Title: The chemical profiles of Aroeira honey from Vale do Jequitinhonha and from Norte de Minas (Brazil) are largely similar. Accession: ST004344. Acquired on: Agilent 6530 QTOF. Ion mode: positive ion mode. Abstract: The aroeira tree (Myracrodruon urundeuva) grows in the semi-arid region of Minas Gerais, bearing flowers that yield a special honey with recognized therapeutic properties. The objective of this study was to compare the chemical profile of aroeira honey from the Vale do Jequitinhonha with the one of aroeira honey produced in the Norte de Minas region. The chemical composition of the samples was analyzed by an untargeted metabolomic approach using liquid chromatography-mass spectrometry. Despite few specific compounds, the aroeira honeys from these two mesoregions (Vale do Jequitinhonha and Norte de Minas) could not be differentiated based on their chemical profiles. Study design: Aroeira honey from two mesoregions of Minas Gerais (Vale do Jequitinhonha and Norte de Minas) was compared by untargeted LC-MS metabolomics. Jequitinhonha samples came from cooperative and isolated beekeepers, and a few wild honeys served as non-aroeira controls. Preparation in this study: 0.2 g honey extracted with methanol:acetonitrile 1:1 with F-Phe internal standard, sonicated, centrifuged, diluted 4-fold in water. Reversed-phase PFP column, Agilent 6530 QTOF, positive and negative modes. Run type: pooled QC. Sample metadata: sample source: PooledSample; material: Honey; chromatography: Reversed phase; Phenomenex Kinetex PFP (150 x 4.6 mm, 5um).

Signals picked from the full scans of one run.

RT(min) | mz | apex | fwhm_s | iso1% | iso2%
8.13 | 242.092 | 2.9e3 | 3 | - | -
8.13 | 351.083 | 1.5e3 | 4 | - | -
8.13 | 144.100 | 1.2e3 | 4 | - | -
8.15 | 257.093 | 2.8e3 | 4 | - | -
8.15 | 166.962 | 1.3e3 | 2 | - | -
8.15 | 382.147 | 1.2e3 | 6 | - | -
8.15 | 175.921 | 1.0e3 | 3 | - | -
8.16 | 135.081 | 3.8e3 | 4 | - | -
8.16 | 431.182 | 1.7e3 | 3 | - | -
8.16 | 204.062 | 1.2e3 | 5 | - | -
8.17 | 266.139 | 4.3e3 | 3 | - | -
8.17 | 320.185 | 2.7e3 | 4 | - | -
8.17 | 356.134 | 1.5e3 | 5 | - | -
8.17 | 128.143 | 1.1e3 | 26 | - | -
8.17 | 246.108 | 1.1e3 | 7 | - | -
8.18 | 365.102 | 1.5e3 | 4 | - | -
8.18 | 111.045 | 1.4e3 | 10 | - | -
8.18 | 127.071 | 1.2e3 | 4 | - | -
8.18 | 327.134 | 4.6e3 | 4 | - | -
8.18 | 281.104 | 1.2e3 | 4 | - | -
8.19 | 149.058 | 1.8e3 | 15 | - | -
8.20 | 303.143 | 1.4e3 | 15 | - | -
8.20 | 137.964 | 1.4e3 | 33 | - | -
8.20 | 565.272 | 1.1e3 | 4 | - | -
8.21 | 323.111 | 1.4e3 | 6 | - | -
8.21 | 279.132 | 1.3e3 | 4 | - | -
8.21 | 317.114 | 1.1e3 | 3 | - | -
8.22 | 451.171 | 2.1e3 | 4 | - | -
8.23 | 347.125 | 2.1e3 | 6 | - | -
8.23 | 148.077 | 2.1e3 | 4 | - | -
8.23 | 167.107 | 1.8e3 | 3 | - | -
8.23 | 227.126 | 1.5e3 | 6 | - | -
8.24 | 321.145 | 3.3e3 | 9 | - | -
8.24 | 139.111 | 1.6e3 | 4 | - | -
8.25 | 234.149 | 1.6e3 | 17 | - | -
8.25 | 465.187 | 1.2e3 | 6 | - | -
8.25 | 138.963 | 1.2e3 | 13 | - | -
8.25 | 313.120 | 1.2e3 | 4 | - | -
8.26 | 225.110 | 3.4e3 | 8 | 21 | -
8.26 | 132.081 | 1.5e3 | 9 | - | -
8.26 | 183.097 | 1.4e3 | 6 | - | -
8.27 | 188.071 | 4.7e3 | 7 | 19 | -
8.27 | 303.135 | 3.6e3 | 8 | - | -
8.27 | 165.065 | 2.4e3 | 4 | - | -
8.27 | 162.054 | 1.2e3 | 4 | - | -
8.27 | 140.957 | 1.1e3 | 14 | - | -
8.27 | 368.210 | 1.1e3 | 4 | - | -
8.28 | 331.130 | 4.0e3 | 11 | - | -
8.28 | 153.056 | 2.0e3 | 4 | - | -
8.28 | 156.082 | 1.3e3 | 6 | - | -
8.29 | 146.060 | 4.8e3 | 4 | - | -
8.29 | 276.123 | 2.7e3 | 8 | - | -
8.29 | 332.119 | 2.0e3 | 7 | - | -
8.29 | 378.118 | 1.6e3 | 6 | - | -
8.29 | 411.113 | 1.3e3 | 5 | - | -
8.29 | 213.066 | 1.2e3 | 4 | - | -
8.29 | 258.113 | 1.2e3 | 7 | - | -
8.29 | 135.044 | 2.3e3 | 5 | - | -
8.29 | 317.186 | 1.7e3 | 4 | - | -
8.29 | 152.981 | 1.5e3 | 24 | - | -
8.29 | 180.065 | 1.4e3 | 3 | - | -
8.29 | 124.039 | 1.4e3 | 5 | - | -
8.29 | 116.070 | 1.2e3 | 5 | - | -
8.29 | 207.114 | 1.1e3 | 9 | - | -
8.30 | 211.085 | 1.7e3 | 4 | - | -
8.30 | 290.114 | 1.5e3 | 5 | - | -
8.30 | 310.130 | 1.1e3 | 4 | - | -
8.31 | 257.188 | 1.4e3 | 5 | - | -
8.31 | 223.064 | 1.1e3 | 19 | - | -
8.32 | 410.135 | 1.6e3 | 5 | - | -
8.32 | 329.114 | 1.4e3 | 6 | - | -
8.32 | 119.073 | 1.1e3 | 8 | - | -
8.33 | 334.103 | 1.3e3 | 4 | - | -
8.33 | 216.980 | 1.1e3 | 8 | - | -
8.33 | 249.124 | 1.1e3 | 3 | - | -
8.34 | 241.944 | 2.5e3 | 107 | - | -
8.34 | 193.930 | 1.1e3 | 12 | - | -
8.34 | 259.079 | 1.5e3 | 7 | - | -
8.34 | 174.074 | 1.2e3 | 5 | - | -
8.35 | 360.106 | 2.2e3 | 8 | 30 | -
8.35 | 153.136 | 1.5e3 | 6 | - | -
8.35 | 120.907 | 1.1e3 | 21 | - | -
8.35 | 133.065 | 1.1e3 | 16 | - | -
8.37 | 274.108 | 1.8e3 | 5 | - | -
8.37 | 108.081 | 1.5e3 | 6 | - | -
8.37 | 365.107 | 1.2e3 | 12 | - | -
8.37 | 924.017 | 1.0e3 | 30 | - | -
8.38 | 304.130 | 2.9e3 | 4 | - | -
8.38 | 267.122 | 1.7e3 | 5 | - | -
8.38 | 382.147 | 1.4e3 | 12 | - | -
8.38 | 272.187 | 1.1e3 | 5 | - | -
8.39 | 463.171 | 2.1e3 | 7 | 26 | -
8.39 | 327.138 | 1.1e3 | 4 | - | -
8.40 | 233.137 | 1.8e3 | 9 | - | -
8.40 | 111.044 | 1.4e3 | 15 | - | -
8.40 | 315.157 | 1.9e3 | 21 | - | -
8.40 | 393.298 | 1.8e3 | 43 | - | -
8.40 | 217.107 | 1.3e3 | 4 | - | -
8.40 | 273.185 | 1.1e3 | 17 | - | -
8.40 | 129.054 | 1.1e3 | 10 | - | -
8.40 | 109.077 | 1.0e3 | 7 | - | -
8.41 | 149.061 | 1.7e3 | 7 | - | -
8.41 | 234.148 | 1.3e3 | 10 | - | -
8.42 | 355.185 | 2.8e3 | 4 | - | -
8.42 | 303.141 | 1.4e3 | 15 | - | -
8.42 | 174.077 | 1.1e3 | 7 | - | -
8.43 | 279.134 | 2.1e3 | 7 | - | -
8.43 | 199.087 | 1.1e3 | 3 | - | -
8.44 | 321.124 | 2.4e3 | 3 | - | -
8.44 | 400.150 | 2.1e3 | 3 | - | -
8.44 | 353.304 | 1.4e3 | 3 | - | -
8.44 | 365.107 | 1.4e3 | 7 | - | -
8.44 | 449.193 | 1.1e3 | 9 | - | -
8.45 | 283.175 | 2.5e3 | 5 | - | -
8.45 | 347.125 | 1.7e3 | 5 | - | -
8.45 | 357.103 | 1.6e3 | 5 | - | -
8.45 | 509.178 | 1.2e3 | 4 | 46 | -
8.45 | 499.142 | 2.7e3 | 4 | - | -
8.45 | 289.094 | 1.1e3 | 6 | - | -
8.46 | 135.044 | 1.8e3 | 5 | - | -
8.46 | 310.127 | 1.5e3 | 5 | - | -
8.47 | 304.118 | 1.9e3 | 4 | - | -
8.47 | 507.267 | 1.4e3 | 5 | - | -
8.47 | 122.055 | 1.1e3 | 4 | - | -
8.48 | 217.105 | 1.5e3 | 20 | - | -
8.48 | 127.074 | 1.5e3 | 14 | - | -
8.48 | 152.904 | 1.4e3 | 6 | - | -
8.48 | 170.996 | 1.3e3 | 29 | - | -
8.49 | 149.057 | 1.6e3 | 6 | - | -
8.49 | 116.070 | 1.5e3 | 6 | - | -
8.49 | 153.138 | 1.5e3 | 9 | - | -
8.49 | 302.105 | 1.3e3 | 3 | - | -
8.50 | 391.182 | 1.0e3 | 4 | - | -
8.50 | 140.958 | 1.0e3 | 5 | - | -
8.50 | 211.086 | 1.3e3 | 4 | - | -
8.51 | 287.110 | 2.5e3 | 5 | - | -
8.51 | 144.102 | 1.2e3 | 16 | - | -
8.51 | 337.135 | 1.1e3 | 3 | - | -
8.51 | 357.114 | 1.0e3 | 5 | - | -
8.52 | 307.176 | 1.8e3 | 4 | - | -
8.52 | 439.152 | 1.7e3 | 4 | 26 | -
8.52 | 129.102 | 1.3e3 | 26 | - | -
8.52 | 214.086 | 1.3e3 | 5 | - | -
8.52 | 121.101 | 1.0e3 | 4 | - | -
8.53 | 325.118 | 3.4e3 | 3 | - | -
8.53 | 463.172 | 1.8e3 | 4 | - | -
8.53 | 342.154 | 1.4e3 | 6 | - | -
8.53 | 207.033 | 1.1e3 | 19 | - | -
8.53 | 136.076 | 1.0e3 | 13 | - | -
8.54 | 128.951 | 2.6e3 | 24 | - | -
8.54 | 241.098 | 1.2e3 | 5 | - | -
8.55 | 297.032 | 1.3e3 | 11 | - | -
8.55 | 363.113 | 1.1e3 | 4 | - | -
8.56 | 275.050 | 2.2e3 | 11 | - | -
8.56 | 169.076 | 2.1e3 | 4 | - | -
8.56 | 263.137 | 1.1e3 | 5 | - | -
8.56 | 324.146 | 3.1e3 | 7 | - | -
8.56 | 333.146 | 1.2e3 | 6 | - | -
8.56 | 320.188 | 1.1e3 | 5 | - | -
8.57 | 405.155 | 1.2e3 | 7 | - | -
8.57 | 162.113 | 1.0e3 | 8 | - | -
8.58 | 479.167 | 1.8e3 | 4 | - | -
8.59 | 161.105 | 2.2e3 | 4 | - | -
8.59 | 551.231 | 2.0e3 | 4 | - | -
8.59 | 157.075 | 1.1e3 | 5 | - | -
8.59 | 136.112 | 1.1e3 | 20 | - | -
8.60 | 227.080 | 4.3e3 | 4 | - | -
8.60 | 341.021 | 1.8e3 | 3 | - | -
8.60 | 127.053 | 1.3e3 | 4 | - | -
8.60 | 435.175 | 1.2e3 | 4 | - | -
8.60 | 399.129 | 1.0e3 | 7 | - | -
8.61 | 289.120 | 4.2e3 | 5 | 23 | -
8.61 | 311.104 | 2.4e3 | 5 | - | -
8.61 | 425.143 | 2.3e3 | 3 | - | -
8.61 | 447.133 | 2.3e3 | 4 | - | -
8.61 | 375.156 | 1.8e3 | 6 | - | -
8.61 | 116.058 | 1.4e3 | 5 | - | -
8.61 | 429.169 | 1.7e3 | 6 | - | -
8.61 | 103.055 | 1.6e3 | 5 | - | -
8.61 | 349.098 | 1.3e3 | 14 | - | -
8.61 | 241.089 | 1.1e3 | 4 | - | -
8.62 | 465.187 | 4.0e3 | 4 | 31 | -
8.63 | 265.025 | 1.2e3 | 18 | - | -
8.63 | 335.170 | 1.1e3 | 10 | - | -
8.63 | 111.046 | 1.0e3 | 6 | - | -
8.64 | 244.096 | 1.4e3 | 4 | - | -
8.64 | 245.099 | 1.4e3 | 15 | - | -
8.64 | 153.138 | 1.2e3 | 14 | - | -
8.64 | 201.122 | 1.1e3 | 9 | - | -
8.64 | 369.150 | 1.1e3 | 7 | - | -
8.66 | 365.131 | 2.0e3 | 7 | - | -
8.66 | 354.125 | 1.3e3 | 6 | - | -
8.66 | 152.903 | 1.3e3 | 14 | - | -
8.66 | 123.117 | 1.3e3 | 2 | - | -
8.67 | 431.182 | 4.5e3 | 6 | 27 | -
8.67 | 280.147 | 1.8e3 | 4 | - | -
8.67 | 109.065 | 1.2e3 | 3 | - | -
8.67 | 405.165 | 2.9e3 | 5 | 32 | -
8.67 | 287.104 | 2.2e3 | 10 | - | -
8.67 | 161.061 | 1.3e3 | 3 | - | -
8.67 | 351.094 | 1.1e3 | 22 | - | -
8.67 | 340.166 | 1.1e3 | 5 | - | -
8.68 | 390.182 | 3.7e3 | 9 | - | -
8.68 | 194.117 | 1.6e3 | 7 | - | -
8.68 | 293.149 | 1.4e3 | 3 | - | -
8.68 | 234.150 | 1.3e3 | 26 | - | -
8.68 | 107.049 | 1.3e3 | 2 | - | -
8.69 | 177.093 | 1.3e3 | 4 | - | -
8.69 | 150.114 | 1.3e3 | 31 | - | -
8.69 | 166.960 | 1.1e3 | 18 | - | -
8.70 | 304.126 | 1.6e3 | 5 | - | -
8.70 | 149.095 | 1.1e3 | 6 | - | -
8.71 | 149.057 | 1.7e3 | 7 | - | -
8.71 | 108.081 | 1.6e3 | 15 | - | -
8.72 | 256.109 | 2.1e3 | 4 | - | -
8.74 | 271.109 | 2.5e3 | 5 | - | -
8.74 | 158.061 | 2.0e3 | 6 | - | -
8.74 | 441.802 | 1.4e3 | 12 | - | -
8.74 | 310.130 | 1.1e3 | 4 | - | -
8.75 | 211.086 | 2.1e3 | 4 | - | -
8.75 | 127.073 | 1.1e3 | 18 | - | -
8.76 | 120.953 | 1.3e3 | 25 | - | -
8.76 | 136.113 | 1.2e3 | 12 | - | -
8.77 | 329.171 | 1.6e3 | 6 | - | -
8.77 | 279.161 | 1.4e3 | 17 | - | -
8.77 | 229.068 | 1.3e3 | 10 | - | -
8.77 | 170.995 | 1.2e3 | 7 | - | -
8.77 | 155.154 | 2.8e3 | 14 | - | -
8.77 | 263.139 | 1.8e3 | 8 | 22 | -
8.77 | 347.084 | 1.6e3 | 10 | - | -
8.77 | 309.069 | 1.1e3 | 3 | - | -
8.78 | 499.142 | 4.0e3 | 4 | 23 | -
8.78 | 116.931 | 1.4e3 | 14 | - | -
8.79 | 266.129 | 3.5e3 | 4 | 26 | -
8.79 | 261.130 | 2.0e3 | 15 | - | -
8.79 | 376.100 | 1.3e3 | 7 | - | -
8.80 | 130.068 | 1.8e3 | 4 | - | -
8.80 | 225.109 | 1.7e3 | 5 | - | -
8.80 | 129.103 | 1.1e3 | 8 | - | -
8.80 | 433.137 | 1.0e3 | 4 | - | -
8.81 | 356.153 | 2.1e3 | 6 | - | -
8.81 | 265.026 | 1.2e3 | 6 | - | -
8.81 | 309.123 | 1.2e3 | 7 | - | -
8.81 | 193.930 | 1.1e3 | 13 | - | -
8.82 | 554.969 | 1.5e3 | 2 | - | -
8.82 | 552.972 | 1.1e3 | 2 | - | -
8.83 | 169.123 | 2.1e3 | 4 | - | -
8.83 | 123.117 | 2.0e3 | 5 | - | -
8.83 | 365.126 | 1.4e3 | 4 | - | -
8.83 | 151.112 | 1.4e3 | 6 | - | -
8.83 | 243.093 | 2.7e3 | 3 | - | -
8.83 | 283.063 | 1.2e3 | 8 | - | -
8.83 | 295.042 | 1.1e3 | 2 | - | -
8.84 | 341.069 | 1.6e3 | 5 | - | -
8.84 | 483.203 | 1.6e3 | 2 | - | -
8.84 | 219.114 | 1.4e3 | 3 | - | -
8.84 | 238.978 | 1.4e3 | 3 | - | -
8.85 | 387.149 | 1.7e3 | 5 | - | -
8.85 | 307.152 | 1.6e3 | 7 | - | -
8.85 | 207.032 | 1.5e3 | 9 | - | -
8.85 | 351.099 | 1.3e3 | 10 | - | -
8.86 | 254.951 | 3.2e3 | 4 | - | -
8.86 | 449.077 | 2.4e3 | 5 | - | -
8.86 | 253.030 | 2.3e3 | 7 | - | -
8.86 | 102.506 | 1.7e3 | 5 | - | -
8.86 | 345.043 | 1.5e3 | 13 | - | -
8.86 | 401.078 | 1.4e3 | 6 | - | -
8.86 | 399.128 | 1.3e3 | 9 | - | -
8.86 | 148.990 | 1.2e3 | 7 | - | -
8.87 | 135.044 | 4.6e3 | 7 | - | -
8.87 | 236.985 | 4.2e3 | 5 | - | -
8.87 | 205.029 | 4.2e3 | 7 | - | -
8.87 | 401.033 | 4.1e3 | 3 | 39 | -
8.87 | 264.980 | 3.8e3 | 4 | - | -
8.87 | 209.115 | 3.5e3 | 6 | - | -
8.87 | 369.081 | 2.8e3 | 5 | - | -
8.87 | 431.181 | 2.8e3 | 4 | - | -
8.87 | 238.980 | 2.6e3 | 8 | - | -
8.87 | 629.091 | 2.5e3 | 4 | - | -
8.87 | 538.142 | 2.4e3 | 3 | - | -
8.87 | 589.198 | 2.3e3 | 4 | - | -
8.87 | 225.034 | 2.1e3 | 5 | - | -
8.87 | 429.167 | 2.0e3 | 6 | - | -
8.87 | 310.146 | 1.9e3 | 2 | - | -
8.87 | 805.132 | 1.6e3 | 4 | - | -
8.87 | 359.134 | 1.3e3 | 5 | - | -
8.87 | 222.149 | 1.2e3 | 8 | - | -
8.87 | 290.161 | 1.2e3 | 4 | - | -
8.87 | 167.035 | 1.2e3 | 6 | - | -
8.87 | 136.049 | 1.1e3 | 7 | - | -
8.87 | 356.080 | 1.1e3 | 3 | - | -
8.87 | 313.123 | 1.1e3 | 8 | - | -
8.88 | 403.071 | 3.9e3 | 4 | 26 | -
8.88 | 607.111 | 3.6e3 | 4 | 55 | -
8.88 | 425.054 | 3.3e3 | 4 | - | -
8.88 | 156.033 | 3.0e3 | 3 | - | -
8.88 | 357.116 | 2.6e3 | 4 | - | -
8.88 | 321.096 | 2.6e3 | 6 | - | -
8.88 | 431.068 | 2.4e3 | 5 | - | -
8.88 | 329.171 | 2.2e3 | 4 | 34 | -
8.88 | 569.155 | 2.2e3 | 3 | - | -
8.88 | 365.109 | 2.0e3 | 3 | - | -
8.88 | 407.138 | 2.0e3 | 5 | - | -
8.88 | 256.948 | 2.0e3 | 3 | - | -
8.88 | 623.075 | 1.7e3 | 4 | - | -
8.88 | 210.961 | 1.7e3 | 4 | - | -
8.88 | 455.153 | 1.6e3 | 6 | - | -
8.88 | 107.049 | 1.6e3 | 10 | - | -
8.88 | 360.106 | 1.5e3 | 7 | - | -
8.88 | 119.050 | 1.3e3 | 10 | - | -
8.88 | 123.045 | 1.3e3 | 4 | - | -
8.88 | 108.058 | 1.2e3 | 7 | - | -
8.88 | 827.116 | 1.2e3 | 4 | - | -
8.88 | 208.990 | 4.0e3 | 6 | - | -
8.88 | 118.981 | 3.1e3 | 7 | - | -
8.88 | 223.001 | 2.6e3 | 7 | - | -
8.88 | 393.297 | 2.2e3 | 11 | - | -
8.88 | 583.133 | 2.2e3 | 5 | - | -
8.88 | 501.047 | 2.1e3 | 5 | - | -
8.88 | 414.270 | 2.0e3 | 9 | - | -
8.88 | 162.039 | 1.9e3 | 4 | - | -
8.88 | 345.148 | 1.8e3 | 10 | - | -
8.88 | 193.017 | 1.7e3 | 5 | - | -
8.88 | 147.983 | 1.7e3 | 5 | - | -
8.88 | 389.171 | 1.5e3 | 5 | - | -
8.88 | 285.001 | 1.4e3 | 5 | - | -
8.88 | 243.115 | 1.4e3 | 5 | - | -
8.88 | 176.038 | 1.4e3 | 3 | - | -
8.88 | 349.096 | 1.3e3 | 7 | - | -
8.88 | 681.224 | 1.3e3 | 4 | - | -
8.88 | 259.114 | 1.3e3 | 2 | - | -
8.88 | 206.035 | 1.2e3 | 4 | - | -
8.88 | 240.978 | 1.2e3 | 9 | - | -
8.88 | 441.301 | 1.1e3 | 7 | - | -
8.88 | 263.023 | 1.1e3 | 6 | - | -
8.88 | 833.127 | 1.0e3 | 2 | - | -
8.89 | 499.145 | 4.2e3 | 4 | - | -
8.89 | 201.123 | 1.2e3 | 17 | - | -
8.90 | 535.238 | 2.0e3 | 4 | - | -
8.90 | 105.034 | 1.9e3 | 6 | - | -
8.90 | 143.073 | 1.9e3 | 5 | - | -
8.90 | 315.157 | 1.8e3 | 10 | - | -
8.90 | 245.082 | 1.1e3 | 3 | - | -
8.90 | 115.056 | 1.1e3 | 4 | - | -
8.91 | 195.092 | 2.9e3 | 5 | - | -
8.91 | 287.111 | 1.9e3 | 14 | - | -
8.91 | 225.105 | 1.7e3 | 5 | - | -
8.91 | 365.105 | 1.6e3 | 3 | - | -
8.91 | 170.073 | 1.3e3 | 4 | - | -
8.91 | 355.133 | 1.2e3 | 6 | - | -
8.92 | 121.052 | 4.5e3 | 4 | - | -
8.92 | 287.110 | 1.8e3 | 7 | - | -
8.92 | 513.159 | 1.7e3 | 5 | - | -
8.92 | 429.173 | 1.3e3 | 4 | - | -
8.92 | 178.087 | 1.2e3 | 8 | - | -
8.93 | 267.121 | 3.2e3 | 4 | - | -
8.93 | 240.942 | 2.9e3 | 326 | - | -
8.93 | 175.123 | 2.0e3 | 5 | - | -
8.93 | 343.130 | 1.4e3 | 7 | - | -
8.93 | 115.053 | 1.3e3 | 5 | - | -
8.93 | 255.114 | 1.2e3 | 4 | - | -
8.94 | 130.065 | 4.6e3 | 4 | - | -
8.94 | 161.060 | 1.8e3 | 4 | - | -
8.94 | 110.974 | 1.5e3 | 6 | - | -
8.94 | 116.071 | 1.3e3 | 8 | - | -
8.94 | 150.112 | 1.2e3 | 5 | - | -
8.94 | 329.112 | 1.2e3 | 11 | - | -
8.94 | 355.071 | 1.1e3 | 4 | - | -
8.95 | 299.103 | 2.4e3 | 4 | - | -
8.95 | 133.065 | 1.9e3 | 4 | - | -
8.95 | 265.024 | 1.3e3 | 7 | - | -
8.95 | 108.079 | 1.3e3 | 6 | - | -
8.96 | 151.076 | 2.0e3 | 6 | - | -
8.96 | 337.093 | 1.3e3 | 5 | - | -
8.97 | 327.203 | 3.3e3 | 5 | - | -
8.97 | 305.158 | 1.7e3 | 3 | - | -
8.98 | 128.050 | 3.0e3 | 5 | - | -
8.98 | 128.951 | 1.9e3 | 10 | - | -
8.98 | 344.228 | 1.2e3 | 3 | - | -
8.99 | 104.049 | 2.0e3 | 5 | - | -
8.99 | 117.058 | 4.0e3 | 5 | - | -
8.99 | 351.135 | 1.9e3 | 6 | - | -
8.99 | 409.155 | 1.6e3 | 5 | - | -
8.99 | 264.124 | 1.4e3 | 4 | - | -
8.99 | 321.029 | 1.3e3 | 3 | - | -
9.00 | 127.007 | 1.6e3 | 4 | - | -
9.00 | 253.053 | 1.3e3 | 4 | - | -
9.00 | 384.157 | 1.2e3 | 6 | - | -
9.01 | 451.214 | 3.3e3 | 3 | - | -
9.01 | 303.105 | 2.3e3 | 4 | - | -
9.01 | 209.087 | 2.3e3 | 4 | - | -
9.01 | 218.117 | 1.9e3 | 7 | - | -
9.01 | 271.064 | 1.9e3 | 4 | - | -
9.01 | 325.074 | 1.8e3 | 4 | - | -
9.01 | 136.116 | 1.3e3 | 6 | - | -
9.01 | 105.041 | 1.2e3 | 3 | - | -
9.02 | 263.073 | 2.0e3 | 4 | - | -
9.02 | 461.243 | 1.8e3 | 3 | - | -
9.02 | 435.238 | 1.6e3 | 3 | - | -
9.02 | 221.116 | 1.5e3 | 5 | - | -
